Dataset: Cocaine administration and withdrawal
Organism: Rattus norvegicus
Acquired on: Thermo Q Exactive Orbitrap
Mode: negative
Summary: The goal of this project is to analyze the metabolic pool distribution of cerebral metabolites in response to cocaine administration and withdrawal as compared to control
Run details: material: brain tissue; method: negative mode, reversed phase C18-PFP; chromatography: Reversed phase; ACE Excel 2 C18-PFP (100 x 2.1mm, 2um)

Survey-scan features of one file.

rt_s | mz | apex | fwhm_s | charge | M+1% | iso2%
360 | 385.0 | 2.0e4 | 4 | - | - | -
360 | 970.3 | 1.8e4 | 3 | - | - | -
360 | 957.5 | 1.8e4 | 2 | - | - | -
360 | 461.3 | 1.7e4 | 6 | - | - | -
360 | 700.5 | 1.6e4 | 4 | - | - | -
360 | 603.1 | 1.5e4 | 3 | - | - | -
360 | 479.7 | 1.5e4 | 4 | - | - | -
360 | 679.3 | 1.4e4 | 3 | - | - | -
360 | 663.8 | 1.1e4 | 9 | - | - | -
360 | 453.4 | 1.1e4 | 3 | - | - | -
360 | 498.4 | 9.7e3 | 3 | - | - | -
360 | 854.4 | 7.6e3 | 7 | - | - | -
360 | 203.1 | 5.7e3 | 5 | - | - | -
360 | 518.7 | 4.0e4 | 3 | - | - | -
360 | 351.1 | 3.5e4 | 4 | - | - | -
360 | 852.2 | 2.7e4 | 4 | - | - | -
360 | 413.1 | 2.6e4 | 1 | - | - | -
360 | 709.1 | 2.4e4 | 7 | 1 | 65 | -
360 | 135.0 | 2.4e4 | 2 | - | - | -
360 | 414.2 | 2.1e4 | 3 | - | - | -
360 | 685.1 | 1.7e4 | 3 | - | - | -
360 | 694.7 | 1.7e4 | 5 | - | - | -
360 | 829.7 | 1.7e4 | 3 | - | - | -
360 | 689.0 | 1.6e4 | 5 | - | - | -
360 | 828.6 | 1.4e4 | 4 | - | - | -
360 | 520.5 | 1.3e4 | 3 | - | - | -
360 | 990.8 | 1.2e4 | 6 | - | - | -
360 | 871.7 | 1.1e4 | 3 | - | - | -
360 | 795.8 | 1.1e4 | 9 | - | - | -
360 | 636.8 | 1.1e4 | 4 | - | - | -
360 | 87.0 | 1.1e4 | 3 | - | - | -
360 | 562.7 | 1.1e4 | 3 | - | - | -
360 | 721.7 | 1.0e4 | 5 | - | - | -
360 | 624.5 | 1.0e4 | 3 | - | - | -
360 | 563.6 | 9.5e3 | 8 | - | - | -
360 | 630.4 | 9.2e3 | 4 | - | - | -
360 | 315.2 | 8.8e3 | 3 | - | - | -
360 | 621.6 | 8.8e3 | 3 | - | - | -
360 | 819.3 | 7.2e3 | 3 | - | - | -
360 | 600.6 | 6.2e3 | 11 | - | - | -
361 | 980.3 | 4.1e4 | 3 | - | - | -
361 | 363.4 | 3.1e4 | 4 | - | - | -
361 | 846.5 | 2.3e4 | 8 | - | - | -
361 | 849.9 | 2.2e4 | 4 | - | - | -
361 | 740.6 | 2.1e4 | 5 | - | - | -
361 | 690.1 | 1.9e4 | 2 | - | - | -
361 | 679.9 | 1.6e4 | 2 | - | - | -
361 | 465.4 | 1.5e4 | 3 | - | - | -
361 | 293.3 | 1.4e4 | 3 | - | - | -
361 | 749.1 | 1.3e4 | 4 | - | - | -
361 | 580.2 | 1.1e4 | 3 | - | - | -
361 | 442.1 | 9.9e3 | 7 | - | - | -
361 | 775.8 | 9.2e3 | 4 | - | - | -
361 | 947.4 | 8.7e3 | 5 | - | - | -
361 | 223.1 | 7.7e3 | 3 | - | - | -
361 | 429.7 | 7.5e3 | 3 | - | - | -
361 | 179.2 | 7.4e3 | 5 | - | - | -
361 | 643.1 | 6.9e3 | 7 | - | - | -
361 | 604.0 | 3.3e4 | 4 | - | - | -
361 | 650.6 | 2.5e4 | 4 | - | - | -
361 | 859.7 | 2.4e4 | 6 | - | - | -
361 | 980.7 | 2.3e4 | 3 | - | - | -
361 | 972.9 | 2.2e4 | 3 | - | - | -
361 | 706.5 | 2.1e4 | 5 | - | - | -
361 | 761.8 | 1.9e4 | 14 | - | - | -
361 | 657.2 | 1.6e4 | 3 | - | - | -
361 | 390.7 | 1.6e4 | 2 | - | - | -
361 | 895.1 | 1.4e4 | 3 | - | - | -
361 | 623.6 | 1.3e4 | 5 | - | - | -
361 | 693.1 | 1.3e4 | 4 | - | - | -
361 | 591.0 | 1.2e4 | 2 | - | - | -
361 | 774.5 | 1.1e4 | 5 | - | - | -
361 | 820.3 | 1.0e4 | 3 | - | - | -
361 | 686.6 | 1.0e4 | 2 | - | - | -
361 | 710.5 | 9.6e3 | 8 | - | - | -
361 | 906.0 | 9.4e3 | 3 | - | - | -
361 | 827.0 | 8.3e3 | 3 | - | - | -
361 | 291.3 | 1.8e4 | 3 | - | - | -
361 | 712.5 | 1.5e4 | 6 | 1 | 72 | -
361 | 364.6 | 1.4e4 | 5 | 1 | 30 | -
361 | 113.0 | 1.2e4 | 6 | - | - | -
361 | 229.0 | 1.2e4 | 2 | - | - | -
361 | 799.0 | 9.1e3 | 5 | - | - | -
361 | 868.8 | 9.0e3 | 5 | - | - | -
361 | 984.0 | 7.3e3 | 3 | - | - | -
361 | 587.3 | 6.5e3 | 5 | - | - | -
362 | 823.9 | 1.4e4 | 2 | - | - | -
362 | 725.9 | 1.1e4 | 2 | - | - | -
362 | 804.4 | 1.1e4 | 4 | - | - | -
362 | 704.1 | 9.3e3 | 3 | - | - | -
362 | 826.4 | 9.2e3 | 10 | - | - | -
362 | 806.4 | 6.1e3 | 11 | - | - | -
362 | 782.2 | 2.4e4 | 5 | - | - | -
362 | 657.6 | 2.0e4 | 3 | - | - | -
362 | 959.9 | 1.6e4 | 4 | - | - | -
362 | 916.0 | 1.5e4 | 4 | - | - | -
362 | 824.5 | 1.2e4 | 7 | - | - | -
362 | 944.8 | 1.2e4 | 2 | - | - | -
362 | 429.1 | 1.1e4 | 3 | - | - | -
362 | 927.1 | 1.1e4 | 3 | - | - | -
362 | 885.2 | 1.0e4 | 2 | - | - | -
362 | 654.5 | 9.0e3 | 3 | - | - | -
362 | 784.5 | 8.5e3 | 4 | - | - | -
362 | 606.9 | 6.4e3 | 5 | - | - | -
362 | 499.2 | 5.8e3 | 3 | - | - | -
363 | 898.1 | 2.3e4 | 3 | - | - | -
363 | 916.7 | 1.9e4 | 2 | - | - | -
363 | 970.0 | 1.7e4 | 6 | - | - | -
363 | 845.8 | 1.5e4 | 15 | - | - | -
363 | 570.2 | 1.5e4 | 2 | - | - | -
363 | 748.5 | 1.2e4 | 2 | - | - | -
363 | 910.4 | 9.5e3 | 4 | - | - | -
363 | 656.4 | 9.3e3 | 9 | - | - | -
363 | 996.5 | 7.3e3 | 5 | - | - | -
363 | 817.1 | 5.8e3 | 3 | - | - | -
363 | 506.4 | 2.3e4 | 3 | 1 | 52 | -
363 | 849.5 | 2.3e4 | 4 | - | - | -
363 | 911.3 | 1.6e4 | 2 | - | - | -
363 | 798.0 | 1.5e4 | 7 | - | - | -
363 | 989.8 | 1.3e4 | 3 | - | - | -
363 | 431.2 | 1.0e4 | 5 | - | - | -
363 | 997.3 | 9.5e3 | 5 | - | - | -
363 | 893.3 | 9.2e3 | 12 | - | - | -
363 | 618.4 | 7.8e3 | 4 | - | - | -
363 | 999.5 | 7.3e3 | 4 | - | - | -
363 | 818.4 | 7.2e3 | 4 | - | - | -
363 | 907.3 | 6.7e3 | 5 | - | - | -
363 | 361.3 | 6.2e3 | 2 | - | - | -
363 | 696.2 | 5.9e3 | 8 | - | - | -
364 | 716.6 | 2.4e4 | 14 | - | - | -
364 | 807.5 | 2.3e4 | 5 | 1 | 70 | -
364 | 919.2 | 1.9e4 | 5 | 1 | 70 | -
364 | 971.6 | 1.8e4 | 6 | - | - | -
364 | 857.6 | 1.5e4 | 7 | - | - | -
364 | 973.8 | 1.2e4 | 8 | - | - | -
364 | 994.7 | 1.1e4 | 7 | - | - | -
364 | 666.5 | 1.0e4 | 2 | - | - | -
364 | 982.7 | 1.0e4 | 8 | - | - | -
364 | 804.1 | 9.6e3 | 2 | - | - | -
364 | 842.5 | 9.3e3 | 4 | - | - | -
364 | 583.3 | 8.5e3 | 3 | - | - | -
364 | 298.4 | 7.3e3 | 3 | - | - | -
364 | 622.8 | 7.0e3 | 9 | - | - | -
364 | 477.3 | 7.0e3 | 2 | - | - | -
364 | 839.5 | 6.9e3 | 3 | - | - | -
364 | 615.1 | 5.6e3 | 3 | - | - | -
364 | 714.5 | 3.2e4 | 11 | 1 | 70 | -
364 | 941.9 | 1.8e4 | 5 | - | - | -
364 | 978.3 | 1.7e4 | 8 | - | - | -
364 | 957.9 | 1.5e4 | 7 | - | - | -
364 | 891.9 | 1.2e4 | 5 | - | - | -
364 | 829.0 | 1.1e4 | 4 | - | - | -
364 | 991.9 | 1.0e4 | 4 | - | - | -
364 | 701.8 | 9.7e3 | 2 | - | - | -
364 | 932.8 | 9.5e3 | 5 | - | - | -
364 | 367.4 | 8.5e3 | 2 | - | - | -
364 | 683.0 | 8.2e3 | 3 | - | - | -
364 | 433.4 | 7.9e3 | 5 | - | - | -
364 | 908.5 | 7.7e3 | 4 | - | - | -
364 | 369.4 | 7.1e3 | 3 | - | - | -
364 | 765.8 | 6.6e3 | 3 | - | - | -
364 | 652.4 | 6.6e3 | 4 | - | - | -
364 | 523.4 | 6.2e3 | 7 | - | - | -
364 | 861.4 | 4.4e4 | 13 | - | - | -
364 | 917.2 | 2.2e4 | 2 | - | - | -
364 | 927.5 | 2.1e4 | 3 | - | - | -
364 | 946.2 | 2.0e4 | 8 | - | - | -
364 | 434.3 | 2.0e4 | 3 | - | - | -
364 | 952.3 | 1.7e4 | 8 | - | - | -
364 | 847.6 | 1.5e4 | 6 | 1 | 80 | -
364 | 691.9 | 1.3e4 | 9 | - | - | -
364 | 800.3 | 1.3e4 | 6 | - | - | -
364 | 964.4 | 1.2e4 | 2 | - | - | -
364 | 422.5 | 1.2e4 | 3 | - | - | -
364 | 685.5 | 8.8e3 | 6 | - | - | -
364 | 656.9 | 8.2e3 | 5 | - | - | -
364 | 745.6 | 7.5e3 | 5 | - | - | -
364 | 449.5 | 6.7e3 | 6 | - | - | -
364 | 934.5 | 6.7e3 | 7 | - | - | -
364 | 122.0 | 5.6e3 | 6 | - | - | -
365 | 527.3 | 4.7e4 | 3 | 1 | 41 | -
365 | 896.9 | 2.8e4 | 4 | - | - | -
365 | 980.6 | 2.4e4 | 4 | - | - | -
365 | 913.2 | 2.0e4 | 6 | - | - | -
365 | 955.3 | 1.3e4 | 3 | - | - | -
365 | 478.3 | 1.2e4 | 4 | - | - | -
365 | 921.3 | 9.4e3 | 5 | - | - | -
365 | 667.7 | 9.3e3 | 7 | - | - | -
365 | 362.4 | 8.1e3 | 4 | - | - | -
365 | 884.0 | 6.9e3 | 6 | - | - | -
365 | 751.7 | 6.9e3 | 7 | - | - | -
365 | 384.3 | 4.3e4 | 2 | - | - | -
365 | 536.6 | 2.6e4 | 9 | - | - | -
365 | 872.6 | 1.5e4 | 6 | - | - | -
365 | 971.1 | 1.2e4 | 9 | - | - | -
365 | 653.4 | 1.1e4 | 6 | - | - | -
365 | 677.7 | 7.3e3 | 3 | - | - | -
365 | 317.4 | 6.5e3 | 8 | - | - | -
365 | 441.4 | 5.8e3 | 4 | - | - | -
365 | 779.5 | 5.7e3 | 8 | - | - | -
365 | 735.4 | 5.7e3 | 4 | - | - | -
366 | 882.2 | 1.6e4 | 9 | - | - | -
366 | 838.3 | 1.5e4 | 4 | 1 | 43 | -
366 | 962.7 | 1.1e4 | 7 | - | - | -
366 | 895.7 | 9.7e3 | 5 | - | - | -
366 | 881.3 | 9.7e3 | 8 | - | - | -
366 | 915.3 | 2.9e4 | 12 | - | - | -
366 | 878.3 | 2.1e4 | 11 | 1 | 52 | -
366 | 950.2 | 1.6e4 | 4 | - | - | -
366 | 992.3 | 1.4e4 | 4 | - | - | -
366 | 809.3 | 1.2e4 | 6 | - | - | -
366 | 943.0 | 1.1e4 | 6 | - | - | -
366 | 533.5 | 1.0e4 | 4 | 1 | 53 | -
366 | 976.2 | 1.0e4 | 4 | - | - | -
366 | 855.7 | 9.8e3 | 10 | - | - | -
366 | 983.2 | 9.3e3 | 5 | - | - | -
366 | 625.0 | 9.1e3 | 3 | 1 | 44 | -
366 | 870.6 | 8.3e3 | 7 | - | - | -
366 | 953.0 | 8.2e3 | 2 | - | - | -
366 | 998.1 | 7.2e3 | 5 | - | - | -
366 | 676.9 | 6.7e3 | 9 | - | - | -
366 | 776.6 | 6.4e3 | 5 | - | - | -
366 | 619.7 | 6.0e3 | 3 | - | - | -
366 | 794.7 | 5.9e3 | 4 | - | - | -
367 | 981.3 | 2.0e4 | 10 | - | - | -
367 | 852.2 | 1.5e4 | 7 | 1 | 75 | -
367 | 963.5 | 1.4e4 | 4 | 1 | 55 | -
367 | 943.5 | 1.4e4 | 7 | - | - | -
367 | 799.4 | 1.3e4 | 4 | - | - | -
367 | 537.6 | 1.3e4 | 8 | - | - | -
367 | 995.9 | 1.3e4 | 5 | - | - | -
367 | 948.0 | 1.2e4 | 3 | - | - | -
367 | 813.7 | 1.2e4 | 6 | - | - | -
367 | 830.8 | 1.1e4 | 3 | - | - | -
367 | 443.4 | 1.1e4 | 4 | - | - | -
367 | 866.1 | 9.3e3 | 4 | - | - | -
367 | 908.2 | 9.2e3 | 5 | - | - | -
367 | 798.2 | 8.6e3 | 5 | - | - | -
367 | 999.1 | 8.0e3 | 4 | - | - | -
367 | 974.7 | 7.9e3 | 4 | - | - | -
367 | 701.4 | 7.3e3 | 3 | - | - | -
367 | 577.7 | 6.2e3 | 4 | - | - | -
367 | 666.0 | 5.5e3 | 7 | - | - | -
367 | 930.3 | 1.8e4 | 10 | 1 | 86 | -
367 | 658.8 | 1.6e4 | 7 | - | - | -
367 | 850.5 | 1.6e4 | 3 | - | - | -
367 | 711.5 | 7.6e3 | 3 | - | - | -
367 | 819.9 | 7.2e3 | 7 | - | - | -
367 | 738.6 | 1.7e4 | 8 | - | - | -
367 | 972.1 | 1.5e4 | 7 | - | - | -
367 | 372.7 | 1.5e4 | 2 | 1 | 38 | -
367 | 884.3 | 1.3e4 | 4 | - | - | -
367 | 893.8 | 1.2e4 | 2 | 1 | 47 | -
367 | 360.4 | 1.2e4 | 3 | - | - | -
367 | 684.4 | 1.2e4 | 4 | - | - | -
367 | 854.7 | 8.6e3 | 9 | - | - | -
367 | 793.6 | 8.0e3 | 7 | - | - | -
367 | 955.6 | 7.4e3 | 2 | - | - | -
368 | 860.6 | 2.8e4 | 16 | - | - | -
368 | 836.5 | 2.2e4 | 15 | - | - | -
368 | 891.3 | 2.0e4 | 10 | - | - | -
368 | 922.5 | 1.4e4 | 3 | - | - | -
368 | 967.8 | 1.4e4 | 15 | - | - | -
368 | 690.7 | 1.2e4 | 8 | - | - | -
368 | 820.7 | 1.1e4 | 6 | - | - | -
368 | 906.3 | 8.9e3 | 10 | - | - | -
368 | 523.4 | 8.0e3 | 7 | - | - | -
368 | 790.9 | 8.0e3 | 4 | - | - | -
368 | 936.2 | 3.6e4 | 7 | 1 | 69 | -
368 | 864.4 | 2.5e4 | 3 | - | - | -
368 | 947.0 | 2.1e4 | 6 | - | - | -
368 | 899.0 | 1.4e4 | 6 | - | - | -
368 | 966.2 | 1.1e4 | 9 | - | - | -
368 | 308.4 | 9.2e3 | 3 | - | - | -
368 | 933.5 | 8.4e3 | 13 | - | - | -
368 | 563.6 | 8.3e3 | 6 | - | - | -
368 | 682.6 | 7.8e3 | 7 | - | - | -
368 | 231.2 | 6.8e3 | 8 | - | - | -
368 | 406.5 | 6.6e3 | 9 | - | - | -
368 | 324.5 | 6.0e3 | 3 | - | - | -
368 | 668.4 | 5.9e3 | 10 | - | - | -
369 | 960.0 | 2.1e4 | 7 | 1 | 65 | -
369 | 944.2 | 1.9e4 | 9 | - | - | -
369 | 319.3 | 1.4e4 | 3 | 1 | 28 | -
369 | 835.6 | 1.4e4 | 5 | - | - | -
369 | 922.9 | 1.3e4 | 7 | - | - | -
369 | 920.7 | 1.2e4 | 8 | - | - | -
369 | 868.4 | 9.0e3 | 4 | - | - | -
369 | 377.3 | 8.8e3 | 2 | - | - | -
369 | 322.4 | 8.8e3 | 6 | - | - | -
369 | 995.3 | 8.7e3 | 3 | - | - | -
369 | 466.5 | 8.7e3 | 3 | - | - | -
369 | 391.3 | 8.6e3 | 4 | - | - | -
369 | 738.0 | 7.7e3 | 3 | - | - | -
369 | 420.5 | 7.5e3 | 2 | - | - | -
369 | 815.3 | 6.8e3 | 6 | - | - | -
369 | 286.5 | 5.5e3 | 4 | - | - | -
369 | 417.3 | 4.7e4 | 3 | - | - | -
369 | 287.3 | 3.8e4 | 3 | 1 | 22 | 11
369 | 988.8 | 1.6e4 | 7 | 1 | 87 | -
369 | 728.6 | 1.6e4 | 11 | 1 | 63 | -
369 | 972.6 | 1.3e4 | 8 | - | - | -
369 | 829.0 | 1.1e4 | 4 | - | - | -
369 | 465.4 | 1.0e4 | 6 | - | - | -
369 | 844.7 | 9.7e3 | 3 | - | - | -
369 | 764.5 | 8.8e3 | 6 | - | - | -
369 | 627.4 | 7.1e3 | 5 | - | - | -
369 | 583.6 | 6.6e3 | 7 | - | - | -
370 | 833.6 | 2.7e4 | 10 | - | - | -
370 | 959.5 | 2.3e4 | 8 | 1 | 42 | -
370 | 916.2 | 1.8e4 | 17 | - | - | -
370 | 929.4 | 1.7e4 | 14 | - | - | -
370 | 421.6 | 1.3e4 | 4 | - | - | -
370 | 954.6 | 1.2e4 | 4 | - | - | -
370 | 986.4 | 1.1e4 | 2 | - | - | -
370 | 434.9 | 9.4e3 | 4 | - | - | -
370 | 845.3 | 9.1e3 | 4 | - | - | -
370 | 801.9 | 7.3e3 | 5 | - | - | -
370 | 824.1 | 6.5e3 | 6 | - | - | -
370 | 795.4 | 5.9e3 | 8 | - | - | -
370 | 786.7 | 5.8e3 | 3 | - | - | -
370 | 904.2 | 2.8e4 | 11 | - | - | -
370 | 938.2 | 1.9e4 | 11 | - | - | -
370 | 855.2 | 9.3e3 | 5 | - | - | -
370 | 758.4 | 8.6e3 | 6 | - | - | -
370 | 771.8 | 7.0e3 | 8 | - | - | -
370 | 706.9 | 5.6e3 | 4 | - | - | -
370 | 436.1 | 5.5e3 | 3 | - | - | -
371 | 885.5 | 2.1e4 | 3 | - | - | -
371 | 992.3 | 1.4e4 | 4 | - | - | -
371 | 984.9 | 9.1e3 | 8 | - | - | -
371 | 503.3 | 7.4e3 | 6 | - | - | -
371 | 666.6 | 6.6e3 | 3 | - | - | -
371 | 867.0 | 5.8e3 | 3 | - | - | -
371 | 722.7 | 5.6e3 | 3 | - | - | -
371 | 425.3 | 2.0e4 | 3 | 1 | 25 | -
371 | 898.5 | 1.7e4 | 5 | - | - | -
371 | 994.1 | 1.2e4 | 9 | - | - | -
371 | 205.1 | 1.0e4 | 4 | - | - | -
371 | 842.5 | 7.4e3 | 2 | 1 | 74 | -
371 | 657.8 | 7.2e3 | 4 | - | - | -
371 | 482.3 | 6.8e3 | 6 | - | - | -
371 | 781.6 | 6.2e3 | 8 | - | - | -
371 | 814.2 | 5.7e3 | 8 | - | - | -
372 | 441.3 | 2.2e4 | 3 | 1 | 31 | -
372 | 886.2 | 2.2e4 | 9 | - | - | -
372 | 553.4 | 1.7e4 | 3 | 1 | 49 | -
372 | 369.5 | 1.5e4 | 2 | - | - | -
372 | 987.4 | 1.0e4 | 6 | - | - | -
372 | 797.4 | 8.9e3 | 5 | 1 | 73 | -
372 | 731.7 | 8.2e3 | 4 | - | - | -
372 | 763.7 | 8.1e3 | 4 | - | - | -
372 | 596.3 | 5.7e3 | 4 | - | - | -
372 | 687.6 | 3.5e4 | 9 | 1 | 53 | 25
372 | 914.3 | 2.6e4 | 6 | - | - | -
372 | 886.6 | 1.9e4 | 7 | - | - | -
372 | 837.6 | 1.8e4 | 15 | - | - | -
372 | 791.5 | 1.4e4 | 2 | 1 | 57 | -
372 | 981.7 | 1.4e4 | 6 | - | - | -
372 | 562.7 | 1.3e4 | 4 | - | - | -
372 | 966.7 | 1.2e4 | 5 | - | - | -
372 | 848.7 | 9.0e3 | 4 | - | - | -
372 | 827.5 | 8.7e3 | 4 | - | - | -
372 | 844.2 | 6.9e3 | 5 | - | - | -
372 | 595.5 | 6.7e3 | 4 | - | - | -
372 | 991.4 | 6.7e3 | 2 | - | - | -
372 | 701.8 | 6.1e3 | 6 | 1 | 61 | -
372 | 349.3 | 5.6e3 | 5 | - | - | -
372 | 328.5 | 2.6e4 | 4 | - | - | -
372 | 834.6 | 1.6e4 | 9 | - | - | -
372 | 856.6 | 1.6e4 | 3 | - | - | -
372 | 993.2 | 1.3e4 | 9 | - | - | -
372 | 945.2 | 1.3e4 | 3 | - | - | -
372 | 955.9 | 1.2e4 | 5 | - | - | -
372 | 962.2 | 1.0e4 | 4 | - | - | -
372 | 823.0 | 9.7e3 | 7 | - | - | -
372 | 996.2 | 9.2e3 | 9 | - | - | -
372 | 973.3 | 9.2e3 | 5 | - | - | -
373 | 821.5 | 2.5e4 | 5 | 1 | 60 | -
373 | 913.3 | 1.9e4 | 8 | - | - | -
373 | 909.5 | 1.8e4 | 5 | - | - | -
373 | 481.3 | 1.7e4 | 5 | - | - | -
373 | 971.3 | 1.6e4 | 6 | - | - | -
373 | 698.5 | 1.4e4 | 7 | - | - | -
373 | 979.6 | 1.4e4 | 3 | - | - | -
373 | 790.6 | 1.4e4 | 4 | - | - | -
373 | 918.2 | 1.3e4 | 3 | - | - | -
373 | 921.2 | 1.2e4 | 5 | - | - | -
373 | 878.9 | 1.2e4 | 3 | - | - | -
373 | 906.1 | 1.2e4 | 2 | 1 | 47 | -
373 | 774.7 | 1.1e4 | 9 | 1 | 56 | -
373 | 330.2 | 1.1e4 | 3 | - | - | -
373 | 999.7 | 1.1e4 | 8 | - | - | -
373 | 924.0 | 9.8e3 | 4 | - | - | -
373 | 842.0 | 9.2e3 | 2 | - | - | -
373 | 732.8 | 9.1e3 | 7 | - | - | -
373 | 686.8 | 7.8e3 | 5 | - | - | -
373 | 986.0 | 6.8e3 | 3 | - | - | -
373 | 381.4 | 6.0e3 | 2 | - | - | -
373 | 825.8 | 5.8e3 | 8 | - | - | -
